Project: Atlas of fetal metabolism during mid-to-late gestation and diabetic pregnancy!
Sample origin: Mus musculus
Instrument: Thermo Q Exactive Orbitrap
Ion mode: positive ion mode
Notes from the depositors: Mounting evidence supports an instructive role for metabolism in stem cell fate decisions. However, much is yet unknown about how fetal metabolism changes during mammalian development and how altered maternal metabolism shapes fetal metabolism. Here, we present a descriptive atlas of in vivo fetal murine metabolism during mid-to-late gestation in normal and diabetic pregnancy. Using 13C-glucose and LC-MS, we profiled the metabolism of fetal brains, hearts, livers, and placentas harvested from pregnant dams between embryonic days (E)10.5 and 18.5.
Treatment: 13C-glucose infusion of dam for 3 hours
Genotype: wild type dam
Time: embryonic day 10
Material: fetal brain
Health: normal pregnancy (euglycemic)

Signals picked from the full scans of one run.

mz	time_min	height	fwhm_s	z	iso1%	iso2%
98.9819	7.22	3.8e4	19	-	-	-
258.1357	7.27	2.0e5	29	-	-	-
90.0328	7.27	1.4e5	22	-	-	-
398.0320	7.27	1.4e5	12	-	-	-
90.0646	7.27	1.3e5	19	-	-	-
273.0176	7.27	5.8e4	19	-	-	-
90.0774	7.27	4.1e4	29	-	-	-
91.2860	7.27	4.1e4	26	-	-	-
71.0718	7.27	3.7e4	19	-	-	-
257.9944	7.33	2.5e5	13	-	-	-
590.1121	7.33	2.2e5	16	-	-	-
126.0589	7.33	1.9e5	25	-	-	-
90.0783	7.33	1.6e5	16	-	-	-
280.2627	7.33	1.5e5	9	-	-	-
715.1260	7.33	1.4e5	22	-	-	-
523.0467	7.33	1.3e5	16	-	-	-
72.0557	7.33	9.7e4	22	-	-	-
87.0790	7.33	8.4e4	19	-	-	-
775.0704	7.33	6.4e4	22	-	-	-
256.2631	7.33	6.1e4	29	-	-	-
126.0064	7.38	2.5e5	13	-	-	-
90.0458	7.38	1.2e5	19	-	-	-
156.0549	7.38	8.7e4	98	-	-	-
405.2078	7.38	6.0e4	16	-	-	-
345.0951	7.38	5.0e4	16	-	-	-
617.1780	7.38	3.8e4	19	-	-	-
318.1289	7.38	3.4e4	35	-	-	-
129.0658	7.43	1.9e5	25	-	-	-
501.0647	7.43	1.9e5	19	-	-	-
127.0213	7.43	1.7e5	16	-	-	-
167.0482	7.43	1.7e5	22	-	-	-
610.0844	7.43	1.2e5	22	-	-	-
626.0793	7.43	1.2e5	16	-	-	-
518.0911	7.43	8.8e4	16	-	-	-
559.1569	7.43	8.5e4	22	-	-	-
127.0190	7.43	6.5e4	22	-	-	-
130.0653	7.43	6.4e4	19	-	-	-
130.0333	7.43	6.3e4	13	-	-	-
110.0073	7.43	3.8e4	13	-	-	-
230.0442	7.43	3.8e4	22	-	-	-
217.1290	7.43	3.5e4	22	-	-	-
246.0216	7.43	2.9e4	25	-	-	-
100.0759	7.43	2.5e4	32	-	-	-
125.9842	7.48	2.3e5	19	-	-	-
735.0980	7.48	1.2e5	19	-	-	-
145.0441	7.48	9.2e4	19	-	-	-
353.0861	7.48	6.0e4	19	-	-	-
360.0554	7.48	5.1e4	19	-	-	-
352.0832	7.48	3.4e4	16	-	-	-
168.0690	7.48	2.7e4	28	-	-	-
101.0712	7.54	2.2e5	25	-	-	-
485.0699	7.54	1.5e5	25	-	-	-
667.1241	7.54	1.3e5	19	1	48	-
789.1282	7.54	9.6e4	22	-	-	-
334.0658	7.54	8.6e4	19	2	53	-
669.1319	7.54	8.5e4	19	-	-	-
351.0796	7.54	8.4e4	19	-	-	-
92.0169	7.54	7.9e4	22	-	-	-
272.0906	7.54	7.4e4	19	-	-	-
335.0695	7.54	6.8e4	13	-	-	-
302.1455	7.54	6.7e4	28	-	-	-
73.7900	7.54	5.5e4	16	-	-	-
542.0671	7.54	5.4e4	16	-	-	-
647.1333	7.54	5.3e4	19	-	-	-
126.0019	7.54	5.1e4	16	-	-	-
860.1120	7.54	4.8e4	13	-	-	-
237.0370	7.54	4.5e4	19	-	-	-
633.1187	7.54	3.3e4	13	-	-	-
212.0514	7.54	2.9e4	25	-	-	-
147.0842	7.59	1.8e5	28	-	-	-
171.0762	7.59	1.4e5	22	-	-	-
123.0554	7.59	1.4e5	25	-	-	-
321.1141	7.59	1.4e5	22	-	-	-
152.0471	7.59	1.0e5	738	-	-	-
212.0841	7.59	1.0e5	22	-	-	-
522.1192	7.59	8.9e4	22	-	-	-
152.0931	7.59	7.9e4	22	-	-	-
130.0884	7.59	7.8e4	19	-	-	-
212.0865	7.59	7.2e4	19	-	-	-
198.0757	7.59	5.4e4	16	-	-	-
914.1427	7.59	5.1e4	22	-	-	-
344.1478	7.59	4.2e4	19	-	-	-
133.0199	7.59	3.6e4	16	-	-	-
131.0470	7.59	3.5e4	16	-	-	-
156.0488	7.59	3.5e4	22	-	-	-
159.0760	7.59	2.8e4	19	-	-	-
146.0923	7.64	2.2e5	19	-	-	-
190.1183	7.64	1.3e5	25	-	-	-
258.0750	7.64	1.2e5	25	-	-	-
156.1292	7.64	1.1e5	38	-	-	-
283.2818	7.64	9.8e4	13	-	-	-
116.0344	7.64	6.5e4	19	-	-	-
508.1037	7.64	4.9e4	16	-	-	-
163.0611	7.64	4.1e4	19	-	-	-
323.1444	7.64	3.8e4	19	-	-	-
367.1494	7.64	3.7e4	22	-	-	-
201.1231	7.64	3.4e4	19	-	-	-
216.0863	7.64	3.3e4	13	-	-	-
134.0576	7.64	3.1e4	13	-	-	-
225.0533	7.64	3.0e4	16	-	-	-
